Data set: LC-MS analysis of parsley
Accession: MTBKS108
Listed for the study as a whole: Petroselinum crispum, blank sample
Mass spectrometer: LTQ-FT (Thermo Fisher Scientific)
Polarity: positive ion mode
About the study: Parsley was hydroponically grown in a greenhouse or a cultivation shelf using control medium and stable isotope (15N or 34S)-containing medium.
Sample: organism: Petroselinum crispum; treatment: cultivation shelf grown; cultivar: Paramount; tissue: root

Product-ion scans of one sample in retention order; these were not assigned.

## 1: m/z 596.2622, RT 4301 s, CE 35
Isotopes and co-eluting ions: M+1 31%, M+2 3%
564.4102/1.000
489.2502/0.054
521.4276/0.041

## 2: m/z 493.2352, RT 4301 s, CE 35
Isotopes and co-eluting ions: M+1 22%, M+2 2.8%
364.1695/1.000
217.0872/0.316
365.1664/0.261
251.1584/0.120
475.2995/0.117
243.1406/0.087
275.1451/0.076
476.2250/0.072
218.2256/0.035
244.2622/0.027

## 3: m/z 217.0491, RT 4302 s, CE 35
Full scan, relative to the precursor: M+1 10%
202.0126/1.000
173.0184/0.125
189.0286/0.035
160.9750/0.021

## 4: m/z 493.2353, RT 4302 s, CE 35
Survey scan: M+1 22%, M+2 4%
364.1502/1.000
217.1403/0.280
243.1942/0.145
251.0663/0.124
475.2527/0.121
275.1800/0.079
476.2636/0.056
170.9958/0.028
354.2767/0.024
188.0192/0.022

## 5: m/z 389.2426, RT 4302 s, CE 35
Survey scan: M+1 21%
158.9460/1.000
184.1088/0.287
372.1747/0.265
130.0054/0.252
142.0227/0.175
260.1712/0.154
113.9610/0.027

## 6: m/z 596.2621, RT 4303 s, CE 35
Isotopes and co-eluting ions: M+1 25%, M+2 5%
564.3310/1.000
489.2915/0.045
521.3524/0.025

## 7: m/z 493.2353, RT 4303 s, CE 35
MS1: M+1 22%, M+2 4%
364.1506/1.000
217.0532/0.319
365.1601/0.218
251.1525/0.124
475.2586/0.109
243.1888/0.101
275.2361/0.073
476.3085/0.070
372.3504/0.027
218.1725/0.024

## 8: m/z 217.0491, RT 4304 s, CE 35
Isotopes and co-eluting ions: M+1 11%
201.9778/1.000
173.0018/0.138
189.0711/0.039
161.0620/0.020

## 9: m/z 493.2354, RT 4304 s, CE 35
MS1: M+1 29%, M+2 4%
364.2231/1.000
217.0682/0.271
243.1018/0.143
251.1414/0.125
275.2118/0.115
475.2928/0.111
476.3511/0.045
372.3235/0.032
171.0383/0.031
346.2296/0.028

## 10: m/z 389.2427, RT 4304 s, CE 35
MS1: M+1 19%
159.0144/1.000
183.9961/0.283
130.0823/0.244
372.2751/0.213
142.0228/0.177
260.2149/0.129
371.4344/0.046
114.0317/0.040

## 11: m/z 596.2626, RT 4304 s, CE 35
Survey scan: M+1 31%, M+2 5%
564.3598/1.000
489.2756/0.047
521.4279/0.028

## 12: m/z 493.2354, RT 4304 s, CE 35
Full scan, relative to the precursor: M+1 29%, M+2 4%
364.1649/1.000
217.1133/0.309
365.1863/0.225
251.1206/0.132
243.1441/0.116
475.2874/0.096
476.3450/0.089
275.2491/0.066
171.0665/0.029
276.1739/0.027

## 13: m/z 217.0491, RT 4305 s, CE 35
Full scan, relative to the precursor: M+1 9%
202.0058/1.000
173.0314/0.138
189.0379/0.031

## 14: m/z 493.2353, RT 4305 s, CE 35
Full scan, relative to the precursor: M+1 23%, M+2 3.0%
364.1961/1.000
217.0895/0.277
243.1983/0.123
475.3001/0.120
251.1496/0.115
275.2615/0.079
476.3320/0.058
372.3904/0.033
430.0435/0.030
346.3237/0.025

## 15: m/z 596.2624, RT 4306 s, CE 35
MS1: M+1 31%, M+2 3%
564.3459/1.000
489.3592/0.063
404.3691/0.027

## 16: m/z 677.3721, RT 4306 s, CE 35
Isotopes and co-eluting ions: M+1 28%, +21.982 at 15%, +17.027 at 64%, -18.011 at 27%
658.5919/1.000
659.4729/0.739
600.5660/0.418
549.8997/0.392
514.7756/0.387
548.6693/0.365
633.4356/0.339
663.1838/0.329
589.1837/0.323
632.6970/0.301

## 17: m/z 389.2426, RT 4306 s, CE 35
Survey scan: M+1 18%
159.0118/1.000
184.0371/0.294
130.0367/0.254
372.3578/0.233
142.0606/0.142
260.1861/0.136
113.9579/0.034

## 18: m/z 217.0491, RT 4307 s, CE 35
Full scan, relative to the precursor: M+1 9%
202.0134/1.000
173.0850/0.142
189.0187/0.038

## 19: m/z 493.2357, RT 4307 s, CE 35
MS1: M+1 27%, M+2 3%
364.1790/1.000
217.0905/0.288
243.2014/0.142
475.3087/0.133
251.1277/0.123
275.2417/0.086
476.3798/0.054
372.3012/0.027
346.2318/0.025
187.9031/0.022

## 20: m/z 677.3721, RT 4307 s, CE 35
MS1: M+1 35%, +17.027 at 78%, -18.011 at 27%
658.7927/1.000
659.8265/0.657
648.7780/0.395
411.2083/0.336
482.2697/0.335
529.8748/0.319
589.2404/0.308
556.0552/0.304
632.3986/0.290
514.5281/0.284

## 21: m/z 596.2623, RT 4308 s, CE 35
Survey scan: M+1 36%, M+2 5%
564.3449/1.000
489.2941/0.065
404.3668/0.053
521.3126/0.026

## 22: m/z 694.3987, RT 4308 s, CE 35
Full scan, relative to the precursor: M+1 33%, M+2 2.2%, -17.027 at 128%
675.7083/1.000
676.5063/0.721
658.8290/0.318
650.6011/0.309
528.5428/0.204
567.7717/0.188
634.5363/0.177
317.3611/0.139
509.5945/0.137
277.8433/0.135

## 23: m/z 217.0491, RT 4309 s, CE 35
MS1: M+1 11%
202.0051/1.000
173.0042/0.127
189.0659/0.036
161.0248/0.020

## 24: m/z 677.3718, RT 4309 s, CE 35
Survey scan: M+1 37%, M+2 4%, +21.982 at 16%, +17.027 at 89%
659.5224/1.000
658.6111/0.617
539.5475/0.311
598.8623/0.306
619.0178/0.290
660.3967/0.278
633.0562/0.277
405.3647/0.252
424.3288/0.242
650.2238/0.223

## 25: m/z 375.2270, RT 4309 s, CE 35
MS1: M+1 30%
144.9727/1.000
116.9733/0.042
133.0830/0.040
357.3467/0.028

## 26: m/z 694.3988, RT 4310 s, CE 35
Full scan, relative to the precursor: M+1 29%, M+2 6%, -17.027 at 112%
676.5544/1.000
675.6632/0.521
650.4019/0.231
663.9183/0.224
546.4581/0.196
642.1136/0.191
565.1938/0.161
656.4625/0.154
602.3754/0.145
629.3392/0.112

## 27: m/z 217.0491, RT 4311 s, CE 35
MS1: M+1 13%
201.9680/1.000
173.0832/0.121
161.0597/0.022
189.0470/0.021

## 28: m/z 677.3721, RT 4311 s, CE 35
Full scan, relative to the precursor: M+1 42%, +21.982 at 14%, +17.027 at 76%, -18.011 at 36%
659.6598/1.000
632.7875/0.729
557.5722/0.623
639.3011/0.537
617.7964/0.534
645.3411/0.501
514.5724/0.483
658.8251/0.471
636.1511/0.427
572.0294/0.420

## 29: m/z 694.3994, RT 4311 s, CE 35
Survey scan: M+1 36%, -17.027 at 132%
676.6509/1.000
675.5536/0.670
497.4516/0.440
565.0971/0.269
603.4056/0.265
621.8011/0.234
464.7868/0.220
650.8297/0.206
656.7791/0.174
521.9722/0.168

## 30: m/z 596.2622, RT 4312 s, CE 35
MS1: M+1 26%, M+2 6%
564.3511/1.000
404.3568/0.195
403.3745/0.068
489.3526/0.067
405.3524/0.052
578.4263/0.023
520.2258/0.022
521.3630/0.021

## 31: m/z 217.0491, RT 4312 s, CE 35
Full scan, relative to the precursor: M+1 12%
202.0160/1.000
173.0570/0.124
189.0761/0.024
161.1421/0.023

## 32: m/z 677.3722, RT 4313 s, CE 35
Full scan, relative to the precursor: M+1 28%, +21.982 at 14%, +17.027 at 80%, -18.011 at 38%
659.3034/1.000
658.3411/0.363
334.1354/0.291
423.1830/0.261
668.8792/0.260
530.5344/0.253
631.0960/0.230
621.6517/0.212
323.2386/0.191
632.1606/0.159

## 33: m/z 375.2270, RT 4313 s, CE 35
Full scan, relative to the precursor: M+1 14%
144.9648/1.000
117.0213/0.048
132.9863/0.042

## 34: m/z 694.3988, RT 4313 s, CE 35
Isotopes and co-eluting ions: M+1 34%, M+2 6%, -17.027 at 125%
676.5098/1.000
675.7913/0.837
659.2921/0.565
649.6458/0.557
635.6443/0.418
663.7084/0.413
677.6808/0.401
634.3497/0.358
602.7383/0.322
658.3990/0.279

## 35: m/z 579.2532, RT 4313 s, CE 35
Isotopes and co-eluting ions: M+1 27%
433.2480/1.000
562.3344/0.720
561.4808/0.360
385.2721/0.334
300.0396/0.301
450.3576/0.211
411.2883/0.182
534.3591/0.160
519.3193/0.158
427.3773/0.149

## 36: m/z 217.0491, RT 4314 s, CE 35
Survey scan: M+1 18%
201.9900/1.000
173.0229/0.136
189.0758/0.042

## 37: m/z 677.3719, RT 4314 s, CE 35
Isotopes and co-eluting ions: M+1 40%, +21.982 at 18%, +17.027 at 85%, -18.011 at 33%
659.3416/1.000
343.4211/0.666
334.3362/0.521
335.4012/0.506
514.5582/0.379
619.4612/0.346
625.4473/0.312
660.3637/0.312
441.4671/0.308
634.5507/0.283

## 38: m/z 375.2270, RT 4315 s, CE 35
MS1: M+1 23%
144.9577/1.000
133.0160/0.045
117.0917/0.041
357.2661/0.030
356.3167/0.024

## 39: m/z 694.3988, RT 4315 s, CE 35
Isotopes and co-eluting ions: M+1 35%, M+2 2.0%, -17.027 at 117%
675.8083/1.000
648.4296/0.966
676.5469/0.922
542.1866/0.637
573.4747/0.632
518.3621/0.613
677.6863/0.534
633.4890/0.519
515.0363/0.489
567.9079/0.445

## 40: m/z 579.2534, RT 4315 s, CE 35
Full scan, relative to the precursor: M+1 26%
433.2776/1.000
562.3128/0.954
385.1756/0.393
561.3111/0.364
450.2902/0.320
300.1671/0.290
411.1729/0.221
368.1782/0.212
410.2247/0.205
519.2552/0.192

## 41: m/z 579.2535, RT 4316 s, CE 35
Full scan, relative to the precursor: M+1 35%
433.3231/1.000
562.3683/0.782
561.6006/0.529
385.1944/0.428
450.3169/0.338
300.2145/0.305
411.1831/0.234
427.3771/0.228
534.3272/0.225
281.0927/0.224

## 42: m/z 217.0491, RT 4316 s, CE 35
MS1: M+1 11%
202.0027/1.000
173.0720/0.132
189.0060/0.045

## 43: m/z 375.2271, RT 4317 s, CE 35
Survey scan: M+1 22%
144.9726/1.000
117.0026/0.045
133.1024/0.034
357.3072/0.026
356.3498/0.024
128.0201/0.022

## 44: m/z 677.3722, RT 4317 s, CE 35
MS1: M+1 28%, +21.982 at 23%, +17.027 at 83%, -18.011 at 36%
334.2712/1.000
658.6965/0.443
659.4632/0.193
633.2651/0.164
433.9300/0.081
244.2375/0.078
632.5250/0.076
667.6382/0.066
578.1187/0.063
559.1069/0.062

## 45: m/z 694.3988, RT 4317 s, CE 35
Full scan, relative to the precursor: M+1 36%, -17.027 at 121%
676.5268/1.000
675.5149/0.588
551.6273/0.341
677.6100/0.335
662.3353/0.292
259.1774/0.278
649.5097/0.260
564.4893/0.240
487.7056/0.226
634.4490/0.216

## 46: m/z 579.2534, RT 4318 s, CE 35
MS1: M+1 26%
433.2984/1.000
562.3640/0.835
561.4850/0.419
385.2859/0.412
300.0518/0.287
450.2636/0.276
410.2504/0.216
427.2393/0.214
368.1994/0.208
404.3208/0.200

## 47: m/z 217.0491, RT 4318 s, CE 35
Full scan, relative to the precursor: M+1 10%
202.0008/1.000
173.0599/0.146
189.1442/0.046

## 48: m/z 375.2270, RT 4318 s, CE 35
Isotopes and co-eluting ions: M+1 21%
144.9757/1.000
132.9542/0.045
117.0364/0.041
357.2724/0.030

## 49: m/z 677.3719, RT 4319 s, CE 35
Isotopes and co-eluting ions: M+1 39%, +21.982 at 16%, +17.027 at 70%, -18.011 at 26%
334.3125/1.000
343.2393/0.547
659.8799/0.436
658.6401/0.308
335.2972/0.277
633.5396/0.264
632.3947/0.204
641.3841/0.142
344.7040/0.106
427.3677/0.103

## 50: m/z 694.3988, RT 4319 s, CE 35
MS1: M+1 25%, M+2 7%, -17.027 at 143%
675.8326/1.000
676.6950/0.962
685.0963/0.296
480.5155/0.234
658.8156/0.184
657.7333/0.177
647.3438/0.165
565.4337/0.161
663.0834/0.141
648.2597/0.138

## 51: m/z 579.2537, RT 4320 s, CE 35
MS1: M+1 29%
433.2919/1.000
562.3488/0.945
561.5587/0.531
385.2017/0.496
450.3011/0.348
300.1138/0.314
368.2254/0.272
411.2275/0.256
427.2100/0.226
534.3687/0.204

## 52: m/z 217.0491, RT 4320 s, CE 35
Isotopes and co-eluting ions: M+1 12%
201.9946/1.000
173.0174/0.134
188.9815/0.047
160.9517/0.020

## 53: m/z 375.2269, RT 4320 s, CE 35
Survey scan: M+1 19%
144.9946/1.000
356.3312/0.059
357.3109/0.049
116.9613/0.044
133.0559/0.033
358.2809/0.027

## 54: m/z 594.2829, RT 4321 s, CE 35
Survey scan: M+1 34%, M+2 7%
403.2929/1.000
519.2883/0.030
421.1437/0.027
576.3683/0.023

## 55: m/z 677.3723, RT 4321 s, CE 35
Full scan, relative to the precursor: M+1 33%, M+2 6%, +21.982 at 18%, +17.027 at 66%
334.3434/1.000
659.5502/0.288
658.7740/0.285
632.3736/0.199
335.4094/0.170
645.6185/0.108
665.8881/0.104
609.4389/0.103
292.2784/0.096
641.5838/0.096

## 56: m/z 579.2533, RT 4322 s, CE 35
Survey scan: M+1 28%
433.2014/1.000
562.4539/0.917
561.4623/0.424
385.2045/0.389
300.1328/0.300
450.3420/0.294
411.3218/0.229
427.2361/0.201
410.2289/0.192
519.3124/0.191

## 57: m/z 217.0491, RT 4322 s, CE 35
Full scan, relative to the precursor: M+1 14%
201.9767/1.000
173.1414/0.130
189.0900/0.077

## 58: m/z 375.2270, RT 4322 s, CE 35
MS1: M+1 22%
144.9609/1.000
356.3388/0.060
133.0069/0.049
357.2984/0.043
117.0140/0.040

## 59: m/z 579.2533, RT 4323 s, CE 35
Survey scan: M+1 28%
433.2866/1.000
562.3243/0.993
385.2617/0.383
561.3374/0.329
300.1449/0.317
563.3661/0.305
411.1961/0.248
534.4162/0.243
434.3744/0.236
368.2509/0.226

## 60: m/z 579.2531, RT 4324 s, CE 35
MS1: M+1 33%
562.3057/1.000
433.2850/0.960
385.2536/0.442
561.3197/0.285
300.1133/0.260
450.3246/0.242
411.2393/0.226
534.3904/0.211
410.2337/0.202
427.3235/0.179

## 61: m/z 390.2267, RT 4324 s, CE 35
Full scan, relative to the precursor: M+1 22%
159.9657/1.000
372.2842/0.225
159.0154/0.143
141.9757/0.138
184.0327/0.104
196.0571/0.084
373.3650/0.074
130.0770/0.056
114.0184/0.056
260.1344/0.054

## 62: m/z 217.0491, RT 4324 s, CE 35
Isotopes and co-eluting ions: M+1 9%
202.0551/1.000
173.0101/0.140
189.0561/0.064
117.0844/0.022
161.1102/0.021

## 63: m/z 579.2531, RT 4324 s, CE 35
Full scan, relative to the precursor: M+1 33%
562.3220/1.000
433.2549/0.864
385.2269/0.314
561.3190/0.285
300.2078/0.280
411.1849/0.272
563.2874/0.271
434.2917/0.206
450.2731/0.192
410.1523/0.179

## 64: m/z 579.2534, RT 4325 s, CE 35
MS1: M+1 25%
562.3766/1.000
433.2142/0.962
561.4637/0.378
385.1985/0.349
300.0851/0.328
427.3604/0.278
450.3340/0.275
411.1857/0.224
534.4047/0.209
410.2883/0.206

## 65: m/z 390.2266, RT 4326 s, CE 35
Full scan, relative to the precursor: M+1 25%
159.9717/1.000
372.2656/0.188
141.9999/0.126
159.0847/0.120
184.0788/0.103
195.8766/0.079
373.3743/0.064
113.9209/0.053
260.3062/0.048
371.3332/0.042

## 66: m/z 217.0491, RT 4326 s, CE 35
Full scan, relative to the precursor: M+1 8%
201.9910/1.000
173.0751/0.129
189.0235/0.079
145.0296/0.023

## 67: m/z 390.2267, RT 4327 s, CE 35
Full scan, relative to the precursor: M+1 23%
159.9958/1.000
372.1819/0.220
141.9489/0.128
184.1185/0.104
159.1567/0.103
196.0845/0.060
114.0221/0.053
373.3241/0.049
260.2550/0.047
129.9375/0.029

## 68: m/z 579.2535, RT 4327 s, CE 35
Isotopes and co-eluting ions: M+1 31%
562.3116/1.000
433.3067/0.801
385.2476/0.524
561.4195/0.341
450.3134/0.297
300.1801/0.258
427.2301/0.247
411.1847/0.239
519.3918/0.212
368.2831/0.209

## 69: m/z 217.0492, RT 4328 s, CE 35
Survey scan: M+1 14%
202.0175/1.000
173.0639/0.155
189.0379/0.054

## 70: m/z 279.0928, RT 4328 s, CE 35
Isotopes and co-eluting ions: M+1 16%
201.0101/1.000
219.1755/0.053
202.1261/0.039

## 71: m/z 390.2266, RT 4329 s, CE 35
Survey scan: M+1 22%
159.9524/1.000
141.9727/0.120
372.3058/0.097
184.0539/0.078
113.9285/0.046
373.3015/0.037
196.1389/0.031
260.3236/0.022

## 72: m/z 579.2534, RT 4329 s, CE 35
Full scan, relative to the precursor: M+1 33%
433.2333/1.000
562.4672/0.885
561.5638/0.383
385.2338/0.353
300.1225/0.253
450.3071/0.245
404.3112/0.194
410.2097/0.194
411.3162/0.192
427.2117/0.189

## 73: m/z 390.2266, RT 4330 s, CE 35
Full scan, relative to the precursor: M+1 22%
159.9648/1.000
161.0012/0.138
141.9740/0.107
184.1091/0.075
373.3135/0.069
114.0555/0.045
372.2292/0.042

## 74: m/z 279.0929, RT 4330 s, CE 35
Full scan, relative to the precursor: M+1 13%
200.9977/1.000
219.1057/0.043
202.1584/0.031

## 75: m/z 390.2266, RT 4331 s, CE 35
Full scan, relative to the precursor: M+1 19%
160.0020/1.000
372.2780/0.121
142.0568/0.107
183.9951/0.082
159.1746/0.059
113.9231/0.045
196.0347/0.035
373.2592/0.027
260.2220/0.025
371.3278/0.023

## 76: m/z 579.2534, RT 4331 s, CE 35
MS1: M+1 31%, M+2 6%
433.2831/1.000
562.3365/0.718
561.5359/0.362
385.1894/0.314
300.0756/0.287
450.3402/0.262
367.9889/0.222
427.2380/0.197
404.3915/0.179
519.4823/0.179

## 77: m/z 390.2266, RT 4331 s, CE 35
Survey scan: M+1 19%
159.9942/1.000
141.9725/0.100
161.0811/0.098
183.9917/0.070
373.2364/0.051
113.9509/0.045
372.1489/0.044

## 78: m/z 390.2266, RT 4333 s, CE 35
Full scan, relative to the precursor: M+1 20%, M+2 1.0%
160.0255/1.000
161.0884/0.168
141.9585/0.100
373.2625/0.063
183.9715/0.059
113.9707/0.047
372.2795/0.042
142.9821/0.023

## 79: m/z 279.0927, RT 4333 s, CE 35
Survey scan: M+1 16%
201.0162/1.000
219.1329/0.061
202.0728/0.036

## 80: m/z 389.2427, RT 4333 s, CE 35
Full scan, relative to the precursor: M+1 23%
372.3584/1.000
159.1055/0.372
196.0528/0.346
371.2486/0.235
260.1972/0.230
361.3181/0.203
323.2784/0.166
225.2086/0.164
184.0164/0.142
130.0055/0.125

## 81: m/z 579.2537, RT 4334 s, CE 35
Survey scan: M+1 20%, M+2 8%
433.2704/1.000
562.4278/0.936
450.3442/0.444
561.3032/0.402
385.2653/0.261
368.1708/0.245
427.2571/0.213
281.0480/0.209
404.3304/0.208
411.2263/0.204

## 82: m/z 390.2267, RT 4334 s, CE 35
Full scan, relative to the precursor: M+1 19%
159.9359/1.000
142.0696/0.101
184.0219/0.072
372.3304/0.066
114.0107/0.055
371.6991/0.022
196.0657/0.022

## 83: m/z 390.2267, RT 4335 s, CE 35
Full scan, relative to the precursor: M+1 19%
159.9575/1.000
141.9423/0.104
161.0351/0.081
184.0176/0.073
114.0486/0.047
372.1751/0.046
373.2637/0.042

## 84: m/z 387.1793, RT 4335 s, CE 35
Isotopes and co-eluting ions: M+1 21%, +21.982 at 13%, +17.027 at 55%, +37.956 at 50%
281.0782/1.000
263.1442/0.607
126.9589/0.500
119.0418/0.406
265.1138/0.399
369.3963/0.332
368.7108/0.291
233.0464/0.248
245.1738/0.215
258.2334/0.161

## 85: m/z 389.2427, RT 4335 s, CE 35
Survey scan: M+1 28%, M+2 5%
372.2870/1.000
158.9703/0.616
196.1163/0.484
371.4409/0.425
260.2050/0.368
361.3142/0.284
225.1498/0.211
130.0402/0.200
323.3293/0.182
184.1089/0.166

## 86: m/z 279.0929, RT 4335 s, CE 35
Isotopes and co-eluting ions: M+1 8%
201.0498/1.000
219.1156/0.045
202.0360/0.031
261.1504/0.021

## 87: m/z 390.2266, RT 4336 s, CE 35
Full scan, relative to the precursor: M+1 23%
159.9477/1.000
372.2643/0.102
141.9612/0.100
184.1092/0.077
114.0208/0.052
196.1064/0.020

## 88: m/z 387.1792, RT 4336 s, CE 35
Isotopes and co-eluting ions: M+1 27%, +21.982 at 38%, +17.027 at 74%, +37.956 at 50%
281.0988/1.000
263.0539/0.730
265.1182/0.530
118.9493/0.429
127.0102/0.395
369.2682/0.380
233.0453/0.236
245.1559/0.201
144.9733/0.192
368.2934/0.147

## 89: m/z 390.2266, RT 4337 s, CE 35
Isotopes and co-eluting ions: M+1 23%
159.9886/1.000
161.0051/0.102
141.9303/0.083
184.0573/0.076
113.9341/0.049
372.2091/0.047
373.2704/0.044

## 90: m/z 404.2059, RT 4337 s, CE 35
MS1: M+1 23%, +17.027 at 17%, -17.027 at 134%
387.2432/1.000
386.4206/0.901
375.2786/0.227
211.1079/0.219
385.4447/0.197
274.1992/0.196
368.2992/0.160
369.2964/0.075
357.1994/0.075
234.2602/0.070

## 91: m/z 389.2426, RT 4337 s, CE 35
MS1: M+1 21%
372.3047/1.000
159.0035/0.555
196.1501/0.344
260.3191/0.296
371.3163/0.288
130.0807/0.180
184.0385/0.176
323.2905/0.164
361.2953/0.163
225.1292/0.147

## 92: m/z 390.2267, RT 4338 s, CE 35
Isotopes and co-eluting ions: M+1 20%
160.0815/1.000
142.0239/0.109
372.2724/0.095
184.0001/0.090
113.9261/0.047
159.0161/0.043
196.0362/0.022

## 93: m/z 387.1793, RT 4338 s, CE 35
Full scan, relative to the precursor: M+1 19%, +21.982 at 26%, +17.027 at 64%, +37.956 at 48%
281.1369/1.000
263.0594/0.564
127.0051/0.378
118.9851/0.363
265.1302/0.316
369.3357/0.242
232.9265/0.202
144.9101/0.151
244.9837/0.136
368.4209/0.080

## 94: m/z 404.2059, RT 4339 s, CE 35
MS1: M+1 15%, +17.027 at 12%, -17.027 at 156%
386.4514/1.000
387.2286/0.968
211.0414/0.257
274.2300/0.253
375.3853/0.171
385.3584/0.160
368.3358/0.123
358.2889/0.096
357.2504/0.082
275.2823/0.059

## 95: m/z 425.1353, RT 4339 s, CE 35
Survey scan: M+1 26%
407.3366/1.000
364.3943/0.293
381.2570/0.195
408.1414/0.182
331.3469/0.127
397.3737/0.125
365.3108/0.125
388.8425/0.121
367.2602/0.121
237.1299/0.115

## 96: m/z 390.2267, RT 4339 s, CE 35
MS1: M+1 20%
159.9870/1.000
161.0654/0.124
141.9771/0.103
184.0352/0.074
372.1561/0.050
114.0096/0.047
373.2474/0.041

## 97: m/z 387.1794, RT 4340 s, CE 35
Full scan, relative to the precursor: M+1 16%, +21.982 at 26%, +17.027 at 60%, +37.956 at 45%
281.1307/1.000
263.0078/0.518
119.0682/0.447
265.1090/0.361
127.0120/0.285
233.1423/0.208
369.3717/0.155
245.0215/0.141
145.0444/0.113
137.0356/0.103

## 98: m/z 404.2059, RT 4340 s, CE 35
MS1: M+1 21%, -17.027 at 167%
387.2267/1.000
386.4696/0.751
211.1165/0.204
274.2545/0.153
375.3336/0.152
385.3253/0.127
368.2394/0.083
358.2176/0.059
357.2542/0.057
234.0186/0.055

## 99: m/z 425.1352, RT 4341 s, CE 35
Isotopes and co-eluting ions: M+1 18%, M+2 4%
407.3882/1.000
381.2099/0.419
406.3703/0.416
408.2741/0.393
367.2072/0.198
378.3976/0.158
237.2078/0.154
401.6856/0.140
364.3714/0.137
285.2248/0.135

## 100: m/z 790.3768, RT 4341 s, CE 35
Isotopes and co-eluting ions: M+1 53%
772.6287/1.000
753.9562/0.238
745.4340/0.227
754.6628/0.218
628.5070/0.210
520.6916/0.209
771.7670/0.208
692.1359/0.195
491.1867/0.194
556.0969/0.181
